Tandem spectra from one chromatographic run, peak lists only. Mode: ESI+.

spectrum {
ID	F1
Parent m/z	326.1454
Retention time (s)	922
m/z | intensidad %
96.0556 | 7
107.0819 | 17
109.0806 | 15
112.0391 | 12
125.0062 | 7
130.0677 | 14
140.0487 | 12
167.0619 | 9
185.0768 | 10
213.0622 | 11
262.1002 | 11
264.0784 | 27
265.0876 | 18
280.1384 | 100
281.1362 | 26
309.0979 | 16
310.0842 | 22
324.1149 | 21
}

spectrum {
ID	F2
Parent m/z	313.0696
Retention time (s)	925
m/z | intensidad %
105.0725 | 1
112.0097 | 1
118.0434 | 1
119.0440 | 1
121.9938 | 2
124.0109 | 3
130.0657 | 1
271.1528 | 2
277.1573 | 1
280.0424 | 2
281.0609 | 2
295.0534 | 2
296.1462 | 1
297.0833 | 1
298.0552 | 6
299.0581 | 1
311.2041 | 1
313.0698 | 100
}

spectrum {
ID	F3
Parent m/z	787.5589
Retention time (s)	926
m/z | intensidad %
102.0851 | 80
146.0553 | 34
306.1885 | 32
347.2884 | 35
353.2391 | 40
356.1878 | 36
361.2400 | 100
362.2534 | 51
366.0820 | 38
380.2352 | 56
382.2061 | 42
390.1671 | 47
392.1645 | 32
422.0998 | 33
460.1889 | 36
594.2790 | 36
627.4117 | 54
628.4310 | 66
}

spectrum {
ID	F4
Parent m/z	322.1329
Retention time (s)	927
m/z | intensidad %
105.0663 | 3
121.0610 | 5
122.0666 | 2
127.0755 | 6
148.0632 | 6
164.0148 | 4
262.1110 | 100
263.0952 | 34
264.0994 | 6
280.1278 | 4
281.0922 | 14
282.1024 | 5
291.0734 | 7
309.0849 | 29
310.0924 | 5
322.1315 | 38
}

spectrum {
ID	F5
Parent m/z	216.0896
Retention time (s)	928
m/z | intensidad %
93.0513 | 35
97.0004 | 100
98.0052 | 55
112.0974 | 36
115.0543 | 42
138.0272 | 29
}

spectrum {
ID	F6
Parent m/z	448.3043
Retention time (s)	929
m/z | intensidad %
105.0646 | 38
107.0909 | 24
133.0747 | 16
275.0808 | 16
317.0893 | 18
319.2521 | 19
337.2599 | 24
342.1361 | 15
355.2540 | 29
370.1539 | 28
374.1265 | 17
412.2887 | 41
414.3145 | 25
429.2492 | 21
430.2987 | 100
431.2969 | 19
445.0846 | 18
446.2410 | 37
}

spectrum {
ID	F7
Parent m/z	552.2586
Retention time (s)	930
m/z | intensidad %
155.0656 | 14
259.1088 | 17
277.1162 | 37
286.1511 | 15
328.1896 | 16
345.1485 | 100
346.1528 | 25
363.1656 | 52
386.1209 | 14
388.1840 | 17
431.1864 | 16
431.3166 | 14
449.1926 | 48
497.3747 | 70
498.3577 | 22
533.1738 | 14
550.3807 | 13
552.2562 | 22
}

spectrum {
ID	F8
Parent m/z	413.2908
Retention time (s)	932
m/z | intensidad %
105.0653 | 55
112.0752 | 65
113.0732 | 39
133.0956 | 56
267.1262 | 31
276.1125 | 29
285.0726 | 28
299.1522 | 27
302.1409 | 73
310.1338 | 32
341.2438 | 27
343.2544 | 31
354.2608 | 100
371.2894 | 32
378.2598 | 30
379.2889 | 47
395.2838 | 97
411.1992 | 34
}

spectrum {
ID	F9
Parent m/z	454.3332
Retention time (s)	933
m/z | intensidad %
93.0608 | 7
105.0596 | 15
107.0941 | 6
253.1867 | 7
271.1866 | 6
281.2193 | 7
323.2686 | 9
349.2791 | 19
355.2791 | 6
367.2942 | 21
385.3074 | 100
386.1761 | 6
386.3081 | 8
393.2943 | 7
403.3210 | 49
437.3170 | 23
452.1865 | 11
452.2989 | 8
}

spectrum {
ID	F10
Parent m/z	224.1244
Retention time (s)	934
m/z | intensidad %
91.0492 | 100
92.0467 | 3
93.0766 | 18
99.0178 | 15
109.0917 | 23
115.0566 | 76
117.0518 | 57
119.0365 | 5
121.0754 | 53
124.1063 | 36
128.0603 | 26
129.0599 | 35
140.0546 | 31
141.0513 | 24
141.9670 | 11
143.0575 | 39
217.1800 | 6
}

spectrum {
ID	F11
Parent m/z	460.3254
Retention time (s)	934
m/z | intensidad %
105.0674 | 11
164.0930 | 8
273.0539 | 7
277.1136 | 6
281.0402 | 9
283.2236 | 4
292.1925 | 4
312.1481 | 6
368.2971 | 4
373.0680 | 6
380.3238 | 5
381.3140 | 4
386.3074 | 4
387.3192 | 9
409.1694 | 4
442.3192 | 5
458.1332 | 5
460.3185 | 100
}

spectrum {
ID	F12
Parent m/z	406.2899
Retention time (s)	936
m/z | intensidad %
105.0654 | 5
110.0600 | 21
122.0612 | 4
268.1401 | 3
288.0701 | 4
295.1159 | 3
300.1268 | 3
311.1147 | 5
327.2296 | 3
337.2647 | 3
349.1490 | 3
354.2769 | 3
368.2935 | 3
373.1429 | 4
386.3044 | 6
389.1552 | 3
404.2330 | 4
406.2918 | 100
}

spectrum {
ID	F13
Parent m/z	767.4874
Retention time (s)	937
m/z | intensidad %
145.1009 | 20
284.1472 | 18
304.1522 | 23
329.1712 | 18
331.1244 | 23
393.2081 | 20
421.1847 | 22
461.3257 | 22
478.3442 | 17
481.3463 | 20
514.3730 | 18
532.3618 | 26
550.3915 | 23
698.4434 | 19
716.4811 | 23
731.4108 | 19
765.4686 | 20
767.4806 | 100
}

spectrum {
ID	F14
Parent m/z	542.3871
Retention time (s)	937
m/z | intensidad %
92.0498 | 11
95.0076 | 12
153.0880 | 11
161.1093 | 13
276.1646 | 12
355.2684 | 17
369.1154 | 13
371.2305 | 47
378.0625 | 13
413.2080 | 13
426.1387 | 11
471.2771 | 11
522.3086 | 16
523.1484 | 12
524.3822 | 22
525.3641 | 100
527.3688 | 14
540.3253 | 22
}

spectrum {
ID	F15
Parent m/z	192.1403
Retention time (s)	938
m/z | intensidad %
91.0492 | 56
92.0536 | 8
100.0734 | 10
104.0484 | 2
107.0513 | 3
116.0551 | 3
118.0581 | 2
119.0496 | 100
120.0474 | 16
136.0358 | 2
}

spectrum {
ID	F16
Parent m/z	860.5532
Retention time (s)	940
m/z | intensidad %
280.1693 | 63
283.0976 | 57
307.2406 | 59
353.2419 | 60
371.2397 | 91
372.2448 | 64
382.1850 | 60
427.2656 | 60
438.1725 | 69
457.3540 | 64
461.2104 | 77
469.1990 | 63
502.1941 | 63
535.3143 | 61
541.5253 | 67
586.6117 | 70
591.2038 | 100
694.3907 | 60
}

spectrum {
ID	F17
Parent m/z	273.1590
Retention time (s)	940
m/z | intensidad %
105.0700 | 4
108.0594 | 4
115.0495 | 8
118.0658 | 3
120.0743 | 5
120.9973 | 3
125.0702 | 4
128.0656 | 5
129.0643 | 8
130.0617 | 4
134.0904 | 3
135.0888 | 23
136.0867 | 5
137.1055 | 3
146.0770 | 3
243.1301 | 3
257.1254 | 9
273.1613 | 100
}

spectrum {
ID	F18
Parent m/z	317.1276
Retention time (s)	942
m/z | intensidad %
105.0610 | 9
107.0461 | 11
118.0640 | 6
124.0125 | 4
129.0542 | 25
132.0505 | 4
133.0450 | 8
149.0741 | 3
166.0842 | 4
258.1286 | 4
269.1837 | 4
271.1324 | 4
272.1074 | 4
287.1037 | 4
297.1532 | 4
299.1248 | 4
301.0594 | 4
317.1290 | 100
}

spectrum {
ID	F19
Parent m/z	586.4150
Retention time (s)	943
m/z | intensidad %
139.0388 | 15
158.9718 | 14
319.1844 | 15
341.0359 | 15
351.2037 | 15
387.1847 | 15
398.3344 | 17
415.2478 | 56
453.2041 | 16
473.1666 | 15
504.3355 | 16
525.3468 | 19
550.1573 | 16
569.3926 | 100
570.3958 | 27
571.2900 | 15
584.3068 | 22
584.4106 | 17
}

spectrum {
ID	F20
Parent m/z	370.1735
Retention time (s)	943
m/z | intensidad %
93.0728 | 7
98.0912 | 6
105.0665 | 15
107.0589 | 7
142.0623 | 6
169.0798 | 7
257.0972 | 24
272.0824 | 7
320.1008 | 7
324.1365 | 8
324.2333 | 11
325.1711 | 8
328.0984 | 6
329.0920 | 6
333.1407 | 7
334.2017 | 9
353.2494 | 17
370.1720 | 100
}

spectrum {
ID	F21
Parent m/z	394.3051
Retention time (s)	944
m/z | intensidad %
98.0932 | 11
99.0959 | 1
105.0633 | 3
120.0803 | 1
126.1287 | 2
145.1028 | 1
260.1071 | 1
260.2053 | 1
267.1707 | 1
295.1892 | 1
346.0633 | 1
347.1370 | 1
350.2800 | 2
351.2738 | 1
378.1807 | 1
387.6948 | 1
392.2853 | 3
394.3076 | 100
}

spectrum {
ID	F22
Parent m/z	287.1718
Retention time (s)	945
m/z | intensidad %
96.0361 | 8
103.0503 | 72
105.0683 | 19
106.0832 | 61
112.0506 | 30
120.0822 | 97
121.0860 | 14
122.0775 | 17
123.0828 | 8
134.0730 | 18
165.0948 | 13
268.2597 | 16
269.2842 | 8
270.2874 | 9
271.1550 | 8
272.0652 | 9
285.1742 | 15
287.1732 | 100
}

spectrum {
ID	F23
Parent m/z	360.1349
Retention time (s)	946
m/z | intensidad %
104.0480 | 19
105.0697 | 36
133.1082 | 20
185.1339 | 20
257.1205 | 29
282.1438 | 22
289.2348 | 22
314.1219 | 45
315.1404 | 43
323.1706 | 19
340.1929 | 39
341.2570 | 32
342.1120 | 25
342.1757 | 24
344.2522 | 25
357.6721 | 20
358.2144 | 95
360.1311 | 100
}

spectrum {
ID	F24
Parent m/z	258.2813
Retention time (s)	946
m/z | intensidad %
103.0506 | 28
107.0385 | 98
109.0950 | 100
115.0501 | 38
115.1127 | 25
120.0328 | 74
121.0813 | 100
129.0632 | 62
130.0590 | 81
131.0569 | 81
143.0732 | 70
156.0582 | 85
193.2373 | 15
256.1396 | 96
}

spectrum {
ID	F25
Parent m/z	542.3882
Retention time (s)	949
m/z | intensidad %
95.0778 | 11
287.2156 | 19
327.1909 | 14
371.2345 | 20
372.2076 | 9
378.2010 | 11
398.3295 | 10
440.2954 | 12
488.3193 | 13
504.3181 | 26
505.3270 | 10
523.3430 | 10
524.4061 | 19
525.1782 | 14
525.3575 | 100
526.3580 | 30
527.3719 | 11
540.3420 | 17
}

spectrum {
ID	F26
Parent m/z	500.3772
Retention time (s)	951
m/z | intensidad %
112.0653 | 5
117.0896 | 100
121.0259 | 5
291.2100 | 12
309.2304 | 12
319.2286 | 6
367.2695 | 12
403.2300 | 5
406.1464 | 7
409.2751 | 6
425.3208 | 10
426.3154 | 6
427.3206 | 7
446.3152 | 9
483.3517 | 58
484.3478 | 18
485.3450 | 9
498.2807 | 6
}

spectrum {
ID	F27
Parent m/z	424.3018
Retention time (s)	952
m/z | intensidad %
97.0543 | 3
105.0731 | 6
143.0778 | 5
271.1689 | 3
311.1964 | 4
335.2339 | 12
353.2471 | 74
354.2490 | 24
355.2520 | 6
369.2380 | 4
371.2534 | 100
372.2540 | 22
373.2522 | 6
389.2656 | 23
391.2875 | 4
398.3043 | 3
404.2186 | 3
408.2723 | 3
}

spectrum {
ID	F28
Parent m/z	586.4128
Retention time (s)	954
m/z | intensidad %
133.0810 | 11
155.1353 | 10
280.0851 | 7
287.2278 | 12
288.2509 | 14
302.1273 | 8
310.1640 | 7
314.0945 | 8
327.2014 | 11
415.2531 | 13
482.3124 | 6
527.3157 | 7
545.2187 | 8
569.3914 | 100
570.3908 | 29
571.3994 | 8
584.3315 | 12
586.4156 | 78
}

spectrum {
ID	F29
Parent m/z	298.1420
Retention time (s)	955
m/z | intensidad %
91.0514 | 39
92.0459 | 5
93.0656 | 22
95.0113 | 4
103.0508 | 19
104.0549 | 5
105.0622 | 4
106.0451 | 5
121.0637 | 100
122.0652 | 9
256.1431 | 7
257.1284 | 4
266.1160 | 8
268.0951 | 5
283.1969 | 6
285.0784 | 4
296.1116 | 4
298.1394 | 44
}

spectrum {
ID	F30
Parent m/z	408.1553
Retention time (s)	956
m/z | intensidad %
105.0645 | 18
115.0584 | 15
131.0854 | 15
158.0558 | 15
263.0916 | 23
274.0945 | 15
284.1261 | 15
309.1049 | 28
310.0919 | 23
342.2313 | 15
357.3392 | 16
363.1589 | 15
364.2883 | 32
371.2445 | 27
389.2532 | 37
393.1976 | 17
406.3115 | 34
408.1537 | 100
}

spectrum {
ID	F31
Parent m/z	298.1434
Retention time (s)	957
m/z | intensidad %
91.0472 | 39
92.0484 | 4
102.0371 | 3
103.0498 | 42
105.0699 | 5
107.0473 | 7
108.0753 | 3
120.8721 | 3
121.0637 | 100
122.0805 | 4
132.0774 | 3
135.0858 | 3
160.0327 | 3
256.1408 | 6
266.1282 | 5
267.1195 | 3
268.0858 | 3
281.1169 | 5
}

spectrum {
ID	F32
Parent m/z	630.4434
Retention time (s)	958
m/z | intensidad %
95.0848 | 5
133.0850 | 6
287.2187 | 8
290.2367 | 5
302.1537 | 5
309.1783 | 9
332.1927 | 8
337.1567 | 5
371.1095 | 5
459.2743 | 8
588.2955 | 4
595.3931 | 5
613.4101 | 75
614.3964 | 17
615.4307 | 10
616.4379 | 4
628.4443 | 12
630.4370 | 100
}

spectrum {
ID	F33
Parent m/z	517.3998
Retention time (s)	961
m/z | intensidad %
105.0657 | 5
121.1003 | 4
128.1049 | 7
288.0822 | 18
309.0972 | 5
321.2353 | 4
350.1149 | 4
450.2060 | 4
464.3154 | 5
470.2871 | 4
483.3910 | 46
484.3933 | 16
499.3821 | 13
500.3943 | 6
501.4022 | 22
502.4099 | 5
515.2441 | 7
517.3959 | 100
}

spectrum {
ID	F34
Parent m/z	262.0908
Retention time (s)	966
m/z | intensidad %
97.0059 | 5
99.0224 | 26
113.0247 | 4
126.0357 | 100
127.0371 | 10
128.0311 | 6
262.0894 | 60
}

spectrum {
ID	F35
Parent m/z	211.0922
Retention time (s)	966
m/z | intensidad %
114.0342 | 3
115.0533 | 100
116.0538 | 10
139.0520 | 6
140.0494 | 16
141.0516 | 7
142.0619 | 4
166.0572 | 3
168.0749 | 3
169.0712 | 7
193.0745 | 2
}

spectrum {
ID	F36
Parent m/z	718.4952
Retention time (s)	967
m/z | intensidad %
327.2274 | 16
349.2095 | 51
349.3279 | 9
350.2205 | 31
365.1704 | 11
372.1517 | 8
391.1948 | 8
393.2446 | 11
396.2513 | 11
412.2715 | 15
473.2242 | 8
592.4188 | 9
701.4714 | 30
702.4777 | 18
703.4644 | 9
716.2441 | 9
716.4892 | 11
718.4877 | 100
}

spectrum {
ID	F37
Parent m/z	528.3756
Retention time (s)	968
m/z | intensidad %
105.0443 | 29
107.0718 | 27
126.0303 | 36
262.2143 | 26
276.0549 | 30
337.2218 | 47
355.2393 | 47
380.1462 | 27
383.2342 | 30
427.3755 | 27
475.3195 | 33
494.2726 | 79
510.2802 | 28
511.3218 | 33
512.2982 | 34
513.2963 | 41
525.3383 | 29
526.3522 | 100
}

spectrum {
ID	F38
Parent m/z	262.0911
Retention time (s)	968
m/z | intensidad %
97.0070 | 5
99.0223 | 18
112.0189 | 3
113.0269 | 6
126.0356 | 100
127.0384 | 8
128.0329 | 4
262.0891 | 28
}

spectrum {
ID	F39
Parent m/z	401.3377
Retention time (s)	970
m/z | intensidad %
105.0606 | 69
107.0462 | 28
107.1019 | 59
109.0996 | 31
118.0562 | 30
121.0962 | 53
126.0595 | 31
273.2075 | 40
288.1112 | 63
293.6812 | 36
318.1286 | 52
342.2573 | 33
349.2867 | 64
370.1497 | 51
383.3188 | 57
385.3013 | 100
395.7973 | 34
399.3379 | 91
}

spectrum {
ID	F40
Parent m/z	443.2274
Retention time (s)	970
m/z | intensidad %
105.0774 | 3
130.0594 | 2
282.8633 | 2
293.1053 | 2
355.1173 | 4
356.1337 | 2
368.2909 | 2
371.1477 | 5
381.1971 | 2
385.1656 | 7
397.1166 | 2
399.1683 | 39
400.1728 | 13
410.1410 | 2
413.1853 | 2
424.1106 | 2
441.3502 | 2
443.2296 | 100
}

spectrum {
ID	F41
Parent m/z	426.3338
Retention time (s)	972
m/z | intensidad %
98.0933 | 10
99.0939 | 1
105.0726 | 1
147.1130 | 1
353.2472 | 1
364.3016 | 2
366.3094 | 1
380.3311 | 33
381.3323 | 11
382.3279 | 1
398.3009 | 1
424.2876 | 2
426.3339 | 100
}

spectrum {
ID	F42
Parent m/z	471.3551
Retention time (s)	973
m/z | intensidad %
99.0848 | 13
105.0568 | 9
110.0547 | 7
130.0543 | 6
143.0849 | 8
318.2555 | 7
319.2401 | 13
327.1960 | 8
337.2498 | 29
339.2620 | 9
357.1969 | 9
390.2377 | 6
415.1910 | 7
435.3297 | 100
436.3267 | 21
437.3405 | 18
441.8740 | 6
469.2535 | 11
}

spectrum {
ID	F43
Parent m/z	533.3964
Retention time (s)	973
m/z | intensidad %
102.0875 | 15
107.0940 | 4
126.0555 | 4
372.1110 | 4
397.3234 | 8
435.3511 | 9
454.3773 | 5
481.4065 | 4
491.3902 | 5
499.3858 | 32
500.3977 | 15
515.3753 | 8
515.4965 | 4
516.3821 | 7
517.1744 | 4
517.3869 | 17
518.3940 | 4
533.3896 | 100
}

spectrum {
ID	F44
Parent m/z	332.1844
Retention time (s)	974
m/z | intensidad %
91.0462 | 18
94.0634 | 12
95.0083 | 11
98.9768 | 12
103.0515 | 20
107.0812 | 11
122.0586 | 52
141.0793 | 14
159.0624 | 12
257.7437 | 11
270.1276 | 13
272.0350 | 12
272.1616 | 100
273.1725 | 33
288.2037 | 11
290.1891 | 20
293.6977 | 12
314.1685 | 17
}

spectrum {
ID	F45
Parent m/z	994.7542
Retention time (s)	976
m/z | intensidad %
337.2510 | 13
435.3353 | 100
436.3398 | 54
437.3408 | 12
453.3450 | 21
454.3448 | 15
455.3481 | 4
471.3528 | 18
472.3573 | 10
489.3651 | 56
490.3692 | 34
491.3696 | 6
506.3908 | 21
507.3926 | 16
511.3450 | 24
977.7272 | 16
978.7371 | 24
979.7328 | 11
}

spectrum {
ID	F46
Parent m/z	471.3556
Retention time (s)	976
m/z | intensidad %
111.0417 | 5
275.2196 | 4
276.1654 | 3
283.1604 | 6
298.1025 | 5
313.2095 | 3
319.2451 | 4
320.2361 | 8
325.2296 | 6
334.1169 | 5
337.2506 | 17
346.1248 | 3
360.2635 | 3
390.1780 | 3
435.3355 | 100
436.3398 | 26
453.1633 | 4
469.2185 | 6
}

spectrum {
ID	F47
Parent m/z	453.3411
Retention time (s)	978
m/z | intensidad %
105.0689 | 9
107.0426 | 6
264.1091 | 4
285.0879 | 4
293.2174 | 5
308.1349 | 7
313.2584 | 4
318.2366 | 4
337.2540 | 4
354.2842 | 4
356.0950 | 4
385.3289 | 4
403.3149 | 5
435.1648 | 4
435.3442 | 7
437.1507 | 4
451.3144 | 100
453.3371 | 5
}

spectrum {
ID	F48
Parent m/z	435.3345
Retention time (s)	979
m/z | intensidad %
103.0495 | 80
106.0902 | 48
108.0450 | 50
120.0689 | 46
121.0449 | 66
137.0401 | 42
190.0300 | 55
277.1803 | 59
308.1328 | 80
319.2436 | 73
349.1971 | 45
367.2212 | 58
374.2057 | 41
377.1813 | 72
378.3227 | 100
400.3230 | 84
401.3199 | 83
433.3074 | 86
}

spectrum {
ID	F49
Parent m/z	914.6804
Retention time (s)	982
m/z | intensidad %
373.2830 | 66
374.3018 | 34
429.2702 | 38
436.3376 | 58
437.3293 | 44
439.1892 | 44
472.3702 | 40
479.2466 | 36
480.3461 | 45
489.3572 | 37
490.3672 | 100
491.3794 | 55
506.3849 | 34
507.3730 | 66
508.4095 | 37
509.2403 | 54
509.3716 | 86
511.3531 | 99
}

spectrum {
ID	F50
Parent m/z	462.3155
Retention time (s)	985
m/z | intensidad %
105.0706 | 44
108.0393 | 35
110.0654 | 28
264.1567 | 25
307.1454 | 26
326.1364 | 28
336.1494 | 31
339.1638 | 30
341.1042 | 29
342.1959 | 27
350.3103 | 26
375.2596 | 30
429.2034 | 27
430.1650 | 32
444.3045 | 49
446.2843 | 27
447.2190 | 31
460.3106 | 100
}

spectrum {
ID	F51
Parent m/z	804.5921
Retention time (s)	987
m/z | intensidad %
271.2024 | 35
307.2410 | 24
325.2504 | 100
326.2583 | 27
343.2617 | 48
344.2621 | 26
355.2652 | 72
356.2597 | 43
361.2677 | 79
362.2745 | 37
363.1653 | 20
373.2775 | 32
379.2748 | 32
396.3038 | 79
397.3105 | 41
426.3141 | 42
787.5712 | 38
788.5672 | 91
}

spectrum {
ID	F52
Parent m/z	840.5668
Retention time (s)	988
m/z | intensidad %
259.1067 | 3
355.2578 | 10
373.2610 | 4
415.2296 | 5
430.4229 | 3
431.2720 | 88
432.2797 | 100
432.7148 | 3
433.0613 | 4
433.2846 | 48
434.2833 | 8
435.3185 | 3
436.2590 | 5
444.2057 | 3
449.2769 | 4
451.2886 | 3
669.5229 | 3
840.5646 | 25
}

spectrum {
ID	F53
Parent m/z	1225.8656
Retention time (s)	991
m/z | intensidad %
337.2512 | 2
355.2626 | 62
356.2654 | 17
373.2730 | 73
374.2760 | 23
375.2788 | 3
391.2843 | 3
799.5708 | 2
817.5812 | 100
818.5844 | 59
819.5861 | 20
820.5875 | 4
}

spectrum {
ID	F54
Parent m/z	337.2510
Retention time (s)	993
m/z | intensidad %
119.0818 | 34
121.1378 | 41
133.0913 | 37
268.7385 | 10
277.1297 | 18
282.1729 | 38
289.2670 | 18
290.1209 | 47
294.1635 | 52
296.0559 | 33
296.1687 | 30
305.2129 | 24
319.1403 | 45
319.2312 | 100
320.2793 | 44
323.0665 | 40
334.0975 | 12
}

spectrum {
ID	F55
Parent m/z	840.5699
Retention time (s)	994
m/z | intensidad %
261.0426 | 3
270.1659 | 3
273.2630 | 3
326.2391 | 2
355.2632 | 10
356.2740 | 3
373.2587 | 6
431.2722 | 84
432.2797 | 100
432.8150 | 3
433.2793 | 58
434.1687 | 3
434.2698 | 6
436.2380 | 4
451.2897 | 5
477.2708 | 3
817.5858 | 5
840.5652 | 30
}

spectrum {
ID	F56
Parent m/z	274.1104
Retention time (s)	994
m/z | intensidad %
106.0626 | 55
111.0440 | 80
112.0366 | 65
115.0474 | 100
117.0636 | 67
122.8646 | 22
124.9815 | 15
147.1464 | 67
148.1211 | 75
187.1618 | 13
243.0791 | 58
257.1241 | 50
271.7574 | 28
}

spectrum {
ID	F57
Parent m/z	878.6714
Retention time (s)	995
m/z | intensidad %
355.2590 | 62
356.2604 | 57
364.3061 | 32
374.2768 | 32
381.3161 | 100
382.3153 | 78
399.3243 | 30
400.3231 | 93
417.3283 | 57
418.3326 | 31
427.3221 | 33
454.3738 | 28
470.3878 | 85
471.3842 | 59
472.3868 | 27
862.6442 | 98
863.6473 | 89
864.6397 | 37
}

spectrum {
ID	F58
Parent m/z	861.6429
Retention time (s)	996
m/z | intensidad %
109.1046 | 19
355.2606 | 34
356.2635 | 23
363.3055 | 34
364.3065 | 47
381.3124 | 93
382.3181 | 100
383.3276 | 30
399.3223 | 72
400.3255 | 94
417.3322 | 68
418.3397 | 65
419.3341 | 21
436.3426 | 17
453.3584 | 21
454.3615 | 31
826.6182 | 17
845.6570 | 17
}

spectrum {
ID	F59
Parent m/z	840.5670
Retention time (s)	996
m/z | intensidad %
355.2565 | 3
417.2010 | 4
431.2758 | 66
432.2763 | 100
433.2774 | 59
434.2725 | 10
435.1728 | 6
436.2720 | 4
437.5016 | 3
449.2831 | 5
450.2708 | 3
451.2894 | 4
462.2017 | 4
473.2997 | 4
474.3035 | 4
542.3112 | 3
675.4647 | 3
840.5587 | 20
}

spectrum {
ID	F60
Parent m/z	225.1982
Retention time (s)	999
m/z | intensidad %
96.0865 | 18
100.1086 | 100
108.0386 | 17
111.0770 | 14
119.0561 | 17
122.0050 | 6
165.0688 | 15
211.0527 | 22
}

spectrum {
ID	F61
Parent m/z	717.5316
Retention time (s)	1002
m/z | intensidad %
255.2086 | 36
273.2137 | 31
293.2069 | 34
309.1804 | 11
310.1597 | 16
311.2149 | 17
355.2650 | 100
356.2647 | 34
357.2681 | 17
373.2734 | 98
374.2734 | 33
375.2746 | 9
391.2719 | 23
426.3239 | 15
547.3256 | 11
699.5173 | 10
701.4655 | 24
715.4592 | 9
}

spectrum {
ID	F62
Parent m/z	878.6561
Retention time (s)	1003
m/z | intensidad %
355.2553 | 24
357.2706 | 30
374.2777 | 30
381.3206 | 46
383.3267 | 27
400.3268 | 38
418.3401 | 57
426.3463 | 43
455.3516 | 32
469.3188 | 26
470.3882 | 52
471.3664 | 68
472.3044 | 100
473.3197 | 80
474.2865 | 90
475.3161 | 44
862.6557 | 31
863.6707 | 32
}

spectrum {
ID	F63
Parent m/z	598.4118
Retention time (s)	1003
m/z | intensidad %
105.0642 | 6
120.0800 | 6
275.1051 | 7
283.1230 | 6
317.0871 | 6
325.1367 | 6
349.1740 | 7
394.2261 | 7
447.2111 | 7
453.3339 | 10
521.2247 | 6
529.3710 | 8
547.3704 | 8
555.4048 | 6
565.3877 | 13
583.3962 | 39
584.3810 | 6
598.4078 | 100
}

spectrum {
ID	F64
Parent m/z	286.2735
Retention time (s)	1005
m/z | intensidad %
97.0265 | 3
100.0708 | 8
103.0491 | 3
104.0745 | 2
107.0120 | 3
268.2632 | 100
269.2647 | 32
286.2732 | 45
}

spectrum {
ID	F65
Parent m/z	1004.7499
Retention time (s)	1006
m/z | intensidad %
373.2799 | 6
455.3474 | 8
456.3678 | 9
525.4102 | 33
526.4103 | 20
527.4054 | 10
543.4007 | 22
544.3980 | 13
555.4044 | 5
561.4352 | 9
562.4522 | 8
579.4403 | 100
580.4452 | 54
581.4367 | 7
597.2957 | 8
599.3530 | 6
601.4291 | 16
602.4167 | 5
}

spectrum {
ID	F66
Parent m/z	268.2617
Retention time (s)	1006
m/z | intensidad %
91.0480 | 21
100.1098 | 12
104.0574 | 28
105.0626 | 35
117.0707 | 18
121.0992 | 26
124.0716 | 28
268.2620 | 100
}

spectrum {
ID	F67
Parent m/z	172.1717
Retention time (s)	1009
m/z | intensidad %
81.9563 | 8
116.1037 | 100
117.1067 | 17
130.1631 | 33
131.1693 | 7
}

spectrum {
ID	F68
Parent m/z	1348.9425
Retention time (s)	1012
m/z | intensidad %
414.2989 | 100
415.3012 | 28
416.2999 | 5
432.3102 | 93
433.3113 | 29
434.3181 | 6
450.3197 | 24
451.3227 | 5
494.2866 | 3
899.6322 | 82
900.6379 | 54
901.6344 | 19
902.6267 | 3
}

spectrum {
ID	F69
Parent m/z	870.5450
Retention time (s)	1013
m/z | intensidad %
130.0625 | 19
321.2626 | 18
341.2019 | 19
342.2443 | 21
353.2362 | 36
375.2076 | 29
398.2734 | 19
414.2895 | 51
421.2272 | 23
422.1909 | 34
423.1424 | 21
423.2485 | 29
432.3230 | 19
450.3189 | 100
472.2870 | 22
516.2927 | 18
522.2205 | 23
870.5457 | 44
}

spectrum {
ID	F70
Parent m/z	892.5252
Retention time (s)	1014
m/z | intensidad %
298.0767 | 53
303.2311 | 64
316.1730 | 58
392.0831 | 71
392.1677 | 53
401.1555 | 53
419.1480 | 64
446.2592 | 96
447.4109 | 87
472.3243 | 94
488.2746 | 100
489.2740 | 52
509.8895 | 73
535.2968 | 56
550.9617 | 69
581.1548 | 53
628.1964 | 55
822.1974 | 71
}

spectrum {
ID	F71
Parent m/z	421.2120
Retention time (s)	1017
m/z | intensidad %
92.0511 | 6
102.0709 | 6
103.0500 | 9
105.0690 | 82
110.0621 | 8
130.0623 | 15
145.0677 | 6
292.1487 | 9
313.2155 | 6
351.2338 | 8
353.0861 | 6
356.2021 | 6
371.2462 | 10
385.2484 | 8
403.1271 | 6
404.2394 | 9
419.3097 | 19
421.2129 | 100
}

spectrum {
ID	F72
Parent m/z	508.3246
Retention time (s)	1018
m/z | intensidad %
105.0686 | 10
107.0779 | 17
129.0704 | 15
314.2121 | 12
319.2420 | 27
337.2471 | 25
338.2585 | 14
346.1628 | 11
346.2649 | 12
362.1548 | 12
397.1633 | 11
412.2786 | 100
413.2922 | 24
414.2985 | 70
415.2961 | 25
441.1408 | 11
473.2984 | 16
476.3548 | 11
}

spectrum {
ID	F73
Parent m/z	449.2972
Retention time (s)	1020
m/z | intensidad %
95.0804 | 1
105.0673 | 2
107.0789 | 2
288.1929 | 1
318.1933 | 1
321.2516 | 1
339.2682 | 4
340.2763 | 1
381.2698 | 1
390.2599 | 1
412.2810 | 1
414.2980 | 16
415.3024 | 6
416.3027 | 1
432.3130 | 1
433.3195 | 1
447.2716 | 2
449.2976 | 100
}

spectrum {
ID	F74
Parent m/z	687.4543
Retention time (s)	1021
m/z | intensidad %
277.2199 | 6
311.2014 | 6
323.1746 | 7
340.1346 | 7
365.2468 | 12
377.2214 | 9
381.3098 | 6
417.2229 | 7
431.2800 | 10
510.3078 | 9
545.7911 | 6
557.3886 | 100
558.3830 | 29
559.4011 | 7
655.4525 | 23
673.4669 | 51
685.4041 | 11
687.4459 | 94
}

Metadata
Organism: Bacillus velezensis
Mass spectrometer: micrOTOF-Q II
Method: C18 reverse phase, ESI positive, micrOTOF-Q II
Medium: A1 liquid medium
Extract: ethyl acetate
Material: bacterial culture extract
Insecticidal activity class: C
Study: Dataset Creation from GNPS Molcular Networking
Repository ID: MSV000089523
